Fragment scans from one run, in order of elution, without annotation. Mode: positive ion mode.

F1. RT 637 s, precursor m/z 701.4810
701.491(34)
699.557(17)
558.422(15)
557.416(30)
514.395(27)
513.391(100)
310.278(21)
309.276(65)
293.135(45)
249.110(43)
188.101(18)
177.109(21)
149.091(31)
133.082(26)

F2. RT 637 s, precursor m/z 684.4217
684.424(100)
682.567(39)
682.446(9)
681.948(7)
681.562(64)
616.497(17)
615.494(23)
514.394(9)
513.394(18)
458.239(6)
293.135(21)
249.110(13)
210.113(8)
188.101(7)

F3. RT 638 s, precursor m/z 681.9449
681.950(13)
615.496(39)
557.419(29)
514.392(13)
513.390(46)
366.138(21)
365.135(100)
337.101(29)
293.135(46)
249.109(31)
199.165(11)
177.109(23)
149.093(14)
133.082(11)

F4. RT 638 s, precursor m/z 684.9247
684.924(100)
682.564(50)
681.942(7)
681.562(61)
616.499(16)
615.495(42)
557.426(8)
514.390(14)
513.394(27)
294.141(9)
293.138(23)
249.107(10)
210.118(11)
188.099(14)

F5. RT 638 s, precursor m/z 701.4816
701.489(19)
699.550(12)
699.513(12)
698.562(13)
557.421(13)
514.393(10)
513.392(32)
315.283(9)
311.290(14)
310.280(18)
309.277(100)
293.137(13)
249.109(15)
177.109(10)

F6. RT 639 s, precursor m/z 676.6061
673.506(5)
365.135(39)
355.260(5)
337.104(12)
284.266(16)
283.260(100)
249.109(6)
149.092(4)
133.083(5)

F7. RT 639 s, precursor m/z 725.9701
723.570(68)
723.514(49)
722.634(72)
557.418(89)
514.393(40)
513.394(100)
293.139(52)
284.262(42)
283.259(63)
249.104(32)
245.136(35)
210.117(36)
188.097(52)
133.082(65)

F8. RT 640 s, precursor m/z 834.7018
834.703(29)
831.594(4)
553.431(4)
353.299(5)
337.099(4)
311.283(5)
310.278(21)
309.276(100)
291.264(5)
183.206(4)
117.088(6)

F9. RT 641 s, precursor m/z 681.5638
681.563(100)
679.527(10)
678.531(7)
615.500(16)
366.138(21)
365.133(84)
338.107(8)
337.103(43)
284.265(9)
283.258(10)
199.166(5)
177.110(8)
149.092(6)
133.080(5)

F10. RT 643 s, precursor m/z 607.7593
605.470(7)
505.338(5)
447.292(5)
389.250(5)
312.299(10)
311.293(100)
265.250(38)
247.239(31)
233.172(4)
149.130(6)
117.086(4)

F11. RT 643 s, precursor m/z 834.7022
834.705(25)
525.354(27)
310.281(22)
309.277(100)
233.175(4)
133.084(4)

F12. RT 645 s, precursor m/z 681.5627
681.562(100)
679.558(4)
615.492(9)
367.142(3)
366.139(14)
365.134(72)
338.107(6)
337.103(31)
285.270(4)
284.265(5)
283.259(3)

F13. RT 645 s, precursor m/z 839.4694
527.360(5)
526.358(33)
525.354(100)
499.380(4)
365.135(6)
338.104(5)
337.104(27)
310.281(4)
309.276(4)
227.198(7)

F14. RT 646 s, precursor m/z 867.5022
864.672(7)
527.360(8)
526.356(29)
525.353(100)
366.134(15)
365.135(55)

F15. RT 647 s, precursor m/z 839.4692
837.611(12)
836.638(6)
836.591(10)
527.362(8)
526.356(25)
525.351(100)
499.369(6)
365.137(6)
338.105(6)
337.104(24)
309.278(11)
227.195(20)
157.119(5)
117.089(6)

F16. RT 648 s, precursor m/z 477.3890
477.389(100)
475.373(6)
475.281(5)
337.100(4)
305.278(4)
305.242(8)
293.098(4)
249.242(4)
195.130(5)
193.115(4)
187.108(4)
165.055(6)
140.089(3)
121.097(4)

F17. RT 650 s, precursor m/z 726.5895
726.592(100)
724.574(16)
723.568(26)
469.277(3)
414.298(4)
262.245(4)
250.140(3)
242.215(4)
241.208(5)
228.200(3)
227.196(9)
149.126(5)
145.080(3)
95.079(4)

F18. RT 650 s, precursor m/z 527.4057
527.404(49)
525.352(71)
404.316(6)
363.318(4)
285.238(6)
244.135(10)
243.133(100)
240.264(4)
153.122(4)
123.112(5)
121.097(4)
96.050(4)

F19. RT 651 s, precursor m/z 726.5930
726.593(100)
724.567(20)
723.581(22)
335.287(5)
284.263(8)
283.260(13)
262.252(4)
242.198(3)
241.212(20)
228.197(4)
227.196(12)
175.127(4)
124.083(3)
107.066(3)

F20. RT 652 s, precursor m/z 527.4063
527.403(100)
525.405(11)
525.355(83)
460.403(11)
415.211(13)
410.362(11)
307.255(16)
283.260(12)
245.142(11)
244.137(33)
243.133(91)
170.095(10)
112.072(13)
97.073(11)

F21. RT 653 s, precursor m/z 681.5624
681.562(100)
679.556(5)
678.530(5)
615.524(4)
401.227(5)
399.209(2)
366.140(6)
365.134(37)
338.106(5)
337.101(20)
286.271(2)
284.265(2)
283.262(2)
132.096(3)

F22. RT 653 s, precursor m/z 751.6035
751.604(100)
749.536(4)
748.542(4)
747.534(2)
616.539(2)
615.510(3)
333.274(1)
311.291(5)
310.279(2)
309.276(4)
283.170(1)
227.197(8)
163.108(1)
123.108(1)

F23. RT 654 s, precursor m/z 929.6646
929.660(84)
927.697(23)
927.195(38)
926.693(20)
616.530(21)
615.530(83)
337.102(100)
302.207(29)
291.215(21)
273.184(27)
233.171(46)
175.128(23)
157.119(44)
117.087(29)

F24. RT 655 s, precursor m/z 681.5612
681.562(100)
679.542(18)
678.527(4)
615.530(4)
401.230(3)
379.282(5)
366.137(5)
365.130(18)
338.106(3)
337.101(14)
284.264(3)
241.212(2)
227.201(3)
132.098(9)

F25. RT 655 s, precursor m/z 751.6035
751.604(100)
749.549(4)
748.549(3)
747.533(2)
703.564(2)
615.536(2)
321.243(2)
311.290(8)
310.283(6)
309.274(2)
293.146(2)
249.146(2)
228.194(2)
227.200(8)

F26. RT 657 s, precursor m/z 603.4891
603.493(60)
601.471(31)
323.292(5)
323.257(6)
322.244(8)
321.241(13)
320.221(9)
320.189(16)
319.222(29)
319.187(100)
318.180(5)
317.168(25)
265.176(14)
211.090(4)

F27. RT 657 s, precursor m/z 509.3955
311.296(7)
307.249(6)
305.246(8)
266.124(7)
227.135(100)
208.180(7)
175.140(8)
163.146(11)
121.099(8)

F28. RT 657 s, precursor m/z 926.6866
926.693(100)
795.533(33)
615.533(57)
407.298(34)
337.101(49)
291.215(52)
273.184(45)
262.193(34)
244.161(46)
233.171(100)
175.129(78)
157.118(78)
117.087(54)
115.070(36)

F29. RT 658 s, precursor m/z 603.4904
603.492(72)
601.532(5)
601.484(11)
601.446(12)
323.254(16)
321.238(12)
320.188(23)
319.187(100)
317.172(16)
265.178(5)

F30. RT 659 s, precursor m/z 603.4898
603.492(66)
601.474(8)
601.445(8)
323.252(12)
321.238(18)
320.191(13)
319.186(100)

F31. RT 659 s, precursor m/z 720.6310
720.631(5)
307.257(12)
284.265(17)
283.260(100)

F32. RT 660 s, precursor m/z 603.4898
603.492(62)
601.475(7)
323.251(7)
322.242(7)
321.238(25)
320.188(16)
319.186(100)

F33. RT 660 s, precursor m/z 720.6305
718.634(4)
309.274(5)
308.261(8)
307.258(14)
284.263(22)
283.260(100)

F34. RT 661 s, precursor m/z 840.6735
840.676(24)
837.547(5)
664.633(5)
228.204(13)
227.197(100)
224.166(4)
183.168(4)
177.107(5)
175.128(4)
133.081(6)
117.087(4)

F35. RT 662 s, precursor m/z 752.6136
752.607(85)
615.531(9)
311.297(8)
228.202(13)
227.196(100)

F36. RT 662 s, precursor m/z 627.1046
625.476(100)
621.421(61)
563.392(32)
505.333(58)
447.298(36)
343.225(25)
331.206(22)
319.186(24)
292.219(21)
233.173(40)
215.138(21)
175.129(31)
157.120(42)
117.087(44)

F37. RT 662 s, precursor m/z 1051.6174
1051.624(100)
1049.595(11)
828.486(3)
640.228(5)
639.222(6)
612.244(3)
565.144(3)
510.090(3)
455.039(3)
454.033(5)
367.213(3)
244.166(4)
215.166(4)
115.071(3)

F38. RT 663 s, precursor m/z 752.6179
752.608(66)
311.288(6)
228.200(11)
227.197(100)

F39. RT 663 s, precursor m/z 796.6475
796.643(47)
563.387(6)
505.347(6)
447.298(6)
349.255(6)
233.172(5)
228.201(18)
227.197(100)
177.108(4)
175.129(12)
157.118(6)
133.081(6)
117.087(8)
115.072(9)

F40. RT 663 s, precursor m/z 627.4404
625.484(100)
622.414(25)
621.423(39)
563.379(33)
505.330(56)
503.317(30)
467.305(25)
447.289(51)
389.246(45)
380.253(22)
233.171(41)
186.121(41)
175.132(34)
117.085(65)

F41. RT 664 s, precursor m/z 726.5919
726.592(100)
724.574(38)
723.569(49)
657.524(3)
443.231(3)
390.167(3)
383.202(3)
335.289(6)
285.272(4)
284.261(3)
262.257(5)
207.096(3)
148.122(3)
139.109(3)

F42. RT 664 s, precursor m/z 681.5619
681.562(100)
679.545(70)
379.283(11)
366.137(10)
365.135(46)
338.105(7)
337.103(23)
323.256(7)
284.264(4)
283.260(4)

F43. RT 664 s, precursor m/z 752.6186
752.612(66)
310.281(6)
309.280(6)
283.258(6)
228.200(12)
227.197(100)

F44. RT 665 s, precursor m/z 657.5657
655.499(16)
403.252(8)
340.286(10)
339.288(41)
319.189(7)
311.290(7)
310.279(19)
309.277(100)
283.260(7)
266.253(10)
265.249(58)
247.239(26)
177.163(8)
135.113(12)

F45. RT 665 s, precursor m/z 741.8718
739.594(67)
738.503(26)
737.489(31)
679.465(25)
505.344(36)
467.320(28)
447.293(35)
309.277(100)
233.173(55)
186.126(24)
175.131(79)
157.116(53)
117.084(46)
115.071(26)

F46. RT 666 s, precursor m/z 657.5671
655.506(10)
340.291(4)
339.288(22)
319.190(4)
311.297(6)
310.281(14)
309.276(100)
266.254(8)
265.249(34)
247.240(13)
135.113(6)
121.099(6)

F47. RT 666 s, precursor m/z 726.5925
726.593(100)
724.571(28)
723.574(31)
451.409(3)
283.263(6)
280.268(3)
263.260(3)
262.251(5)
239.142(3)
213.225(3)
205.119(3)
171.059(3)
151.111(3)
121.078(2)

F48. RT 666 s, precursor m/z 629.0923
629.092(46)
627.475(7)
621.415(10)
575.503(7)
564.376(10)
563.376(14)
505.335(12)
448.297(6)
447.289(16)
389.250(13)
307.263(8)
283.261(100)
233.170(13)
175.130(7)

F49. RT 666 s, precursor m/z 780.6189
780.612(14)
283.263(10)
256.231(13)
255.230(100)
228.201(11)
227.198(88)

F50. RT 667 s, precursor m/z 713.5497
713.554(100)
711.534(14)
710.595(16)
709.580(11)
709.534(4)
645.449(7)
429.257(4)
323.260(10)
289.158(4)
228.202(11)
227.198(18)
221.251(4)
195.136(6)
123.110(5)

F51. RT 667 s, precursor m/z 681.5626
681.563(100)
679.546(52)
615.532(3)
379.279(5)
366.139(17)
365.134(59)
338.107(6)
337.104(23)
284.265(6)
283.260(6)

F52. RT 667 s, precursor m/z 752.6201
752.612(44)
309.278(5)
228.201(9)
227.197(100)

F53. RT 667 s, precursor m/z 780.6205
780.620(22)
497.365(4)
283.258(5)
256.233(23)
255.229(100)
228.201(14)
227.198(95)
133.085(6)

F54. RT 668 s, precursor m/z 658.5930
656.497(8)
655.497(8)
403.248(5)
339.285(8)
311.292(7)
310.278(18)
309.277(100)
265.250(11)

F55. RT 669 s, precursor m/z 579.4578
579.456(100)
381.285(2)
380.285(10)
379.281(47)
135.111(2)

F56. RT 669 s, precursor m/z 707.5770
707.578(100)
366.135(5)
365.134(22)
312.298(2)
311.291(9)
310.281(6)
309.279(6)
228.201(9)
227.197(49)

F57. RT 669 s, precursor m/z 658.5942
656.499(6)
655.487(4)
311.288(13)
310.277(24)
309.276(100)

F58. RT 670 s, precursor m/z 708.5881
708.582(100)
706.583(5)
705.585(4)
366.135(14)
365.134(55)
312.301(3)
311.290(7)
310.278(5)
309.272(4)
283.256(4)
228.201(15)
227.197(79)

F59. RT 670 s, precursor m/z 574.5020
357.299(13)
339.288(96)
337.101(18)
289.173(25)
266.253(23)
265.250(100)
261.145(17)
248.241(18)
247.238(50)
237.215(13)
201.182(28)
163.145(15)
109.094(11)
95.081(21)

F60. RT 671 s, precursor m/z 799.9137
797.653(47)
796.648(100)
795.538(22)
737.520(21)
679.454(21)
621.418(23)
505.332(30)
447.292(20)
233.172(33)
227.197(42)
186.120(24)
175.129(61)
117.087(36)
99.073(21)

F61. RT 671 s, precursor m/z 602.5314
550.490(20)
549.486(49)
533.459(28)
404.316(15)
365.134(31)
340.289(21)
339.286(44)
319.184(41)
311.254(26)
305.167(20)
286.242(22)
285.239(100)
265.253(14)
255.227(15)

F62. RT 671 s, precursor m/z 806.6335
806.635(9)
803.551(5)
803.217(5)
494.387(29)
493.384(100)
338.103(8)
337.104(35)
309.273(8)
282.251(7)
281.244(36)
228.199(4)
227.197(37)
199.166(5)

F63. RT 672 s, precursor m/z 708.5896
708.585(91)
705.584(7)
366.136(15)
365.133(63)
311.281(4)
309.277(6)
228.200(11)
227.198(100)

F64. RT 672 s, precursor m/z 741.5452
741.547(100)
739.591(10)
738.605(5)
737.593(7)
737.494(3)
699.498(3)
621.415(4)
447.293(4)
309.279(6)
256.233(7)
255.231(5)
233.170(6)
227.195(5)
175.132(8)

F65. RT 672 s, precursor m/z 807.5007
494.388(37)
493.384(100)
381.262(7)
337.102(44)
309.277(8)
281.243(22)
228.200(8)
227.198(27)
199.168(5)

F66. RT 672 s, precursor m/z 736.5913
736.600(7)
505.335(4)
256.232(14)
255.229(100)
228.201(15)
227.197(93)

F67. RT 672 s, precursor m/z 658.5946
656.511(7)
655.513(16)
311.290(8)
310.279(28)
309.275(100)

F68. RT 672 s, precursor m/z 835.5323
833.703(4)
494.387(30)
493.385(100)
366.137(15)
365.134(66)
325.203(5)
309.275(8)

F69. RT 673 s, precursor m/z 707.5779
707.578(100)
705.576(3)
366.139(9)
365.133(28)
311.289(6)
310.280(9)
309.277(8)
228.199(9)
227.198(71)

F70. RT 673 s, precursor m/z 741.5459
741.547(100)
739.587(16)
738.596(5)
738.553(4)
679.461(5)
621.416(5)
563.385(5)
309.280(6)
255.231(7)
233.172(10)
228.200(4)
227.196(8)
175.127(4)
115.071(5)

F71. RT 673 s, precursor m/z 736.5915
736.585(7)
283.262(10)
256.232(16)
255.229(100)
228.200(9)
227.197(92)

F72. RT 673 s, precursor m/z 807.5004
805.584(4)
803.883(4)
495.392(10)
494.387(30)
493.384(100)
337.102(49)
310.280(5)
309.276(10)
283.249(4)
282.247(9)
281.247(12)
227.196(20)
199.165(14)

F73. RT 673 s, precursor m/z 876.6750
876.674(39)
534.453(7)
533.454(17)
366.138(30)
365.133(100)
315.258(5)
308.263(21)
307.261(76)
228.200(14)
227.197(85)

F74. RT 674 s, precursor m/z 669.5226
669.525(100)
667.569(5)
667.485(6)
666.564(9)
533.457(6)
388.254(4)
387.246(5)
385.234(7)
384.215(4)
383.215(8)
365.134(4)
359.215(9)
323.254(7)
227.194(4)

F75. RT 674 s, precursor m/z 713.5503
713.550(100)
711.591(6)
711.504(3)
710.583(11)
709.589(4)
709.566(4)
345.211(3)
323.259(6)
309.275(3)
283.253(3)
265.247(3)
228.203(13)
227.198(23)
158.961(3)

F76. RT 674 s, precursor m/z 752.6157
752.606(58)
452.316(6)
311.290(5)
309.279(7)
228.200(13)
227.199(100)

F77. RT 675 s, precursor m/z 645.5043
645.499(100)
643.494(75)
621.420(11)
508.404(15)
507.404(18)
447.288(11)
445.278(11)
388.260(16)
387.247(33)
363.249(15)
361.234(13)
335.218(46)
333.201(33)
309.274(17)

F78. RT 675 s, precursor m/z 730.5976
728.509(5)
727.574(10)
727.501(4)
431.337(9)
430.333(30)
384.324(4)
167.085(7)
166.084(100)
120.077(32)

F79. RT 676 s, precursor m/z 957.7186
957.723(100)
737.505(11)
679.460(16)
621.422(12)
447.286(9)
365.134(31)
310.281(23)
309.276(30)
291.213(12)
233.173(11)
215.160(9)
175.130(27)
157.120(17)
117.088(15)

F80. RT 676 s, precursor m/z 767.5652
767.566(100)
765.655(5)
765.600(12)
764.636(6)
763.583(6)
327.283(7)
310.291(7)
309.275(9)
284.265(19)
283.258(42)
282.246(7)
281.245(9)
228.203(6)
227.199(15)

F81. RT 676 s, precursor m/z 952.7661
952.755(7)
636.468(6)
635.475(22)
365.132(6)
310.283(17)
309.278(100)
233.175(4)
175.129(11)
133.081(6)
117.087(8)
115.072(8)

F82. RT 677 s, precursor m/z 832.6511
832.650(22)
493.382(4)
308.264(23)
307.260(76)
228.199(16)
227.198(100)

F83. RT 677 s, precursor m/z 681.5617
681.561(100)
679.546(10)
401.231(5)
367.134(4)
366.139(16)
365.134(71)
361.233(5)
339.115(3)
338.107(7)
337.103(32)
284.265(4)
209.113(3)

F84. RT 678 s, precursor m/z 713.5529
713.550(100)
711.558(14)
710.592(6)
709.582(5)
579.459(3)
443.360(3)
323.249(4)
311.293(3)
309.284(5)
307.254(4)
233.078(4)
228.199(5)
227.199(20)
121.096(4)

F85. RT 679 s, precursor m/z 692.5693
692.563(8)
689.547(6)
411.253(6)
373.270(5)
355.262(30)
283.263(11)
256.235(20)
255.229(100)
253.216(7)
228.201(10)
227.198(99)
157.120(4)

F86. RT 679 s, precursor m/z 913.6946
913.693(100)
911.684(6)
910.717(3)
592.451(5)
591.442(5)
429.306(3)
389.249(3)
310.278(16)
309.274(21)
297.272(4)
293.140(2)
279.195(3)
175.129(3)
147.110(3)

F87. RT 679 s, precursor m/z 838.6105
838.607(100)
836.674(10)
836.619(9)
835.658(7)
835.569(9)
493.385(13)
365.133(9)
307.265(9)
254.175(8)
233.170(9)
228.202(11)
175.129(14)
157.126(9)
117.088(16)

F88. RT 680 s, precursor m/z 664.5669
661.523(4)
228.202(17)
227.198(100)

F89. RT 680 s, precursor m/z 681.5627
681.563(97)
679.549(17)
367.140(5)
366.136(24)
365.134(100)
338.107(9)
337.102(37)
283.259(4)

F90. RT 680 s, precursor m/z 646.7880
644.496(27)
643.485(25)
621.418(26)
563.369(16)
505.329(31)
503.324(17)
447.289(37)
389.251(27)
337.103(100)
244.163(20)
233.173(32)
175.131(25)
157.118(19)
117.087(35)

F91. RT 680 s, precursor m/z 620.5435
617.552(10)
617.465(5)
307.186(7)
228.200(20)
227.198(100)

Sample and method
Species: Homo sapiens
Instrument: maXis
Study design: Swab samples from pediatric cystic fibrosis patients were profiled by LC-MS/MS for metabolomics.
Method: maXis LC-MS/MS
Clinical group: pediatric cystic fibrosis
Title: Pediatric CF samples
Accession: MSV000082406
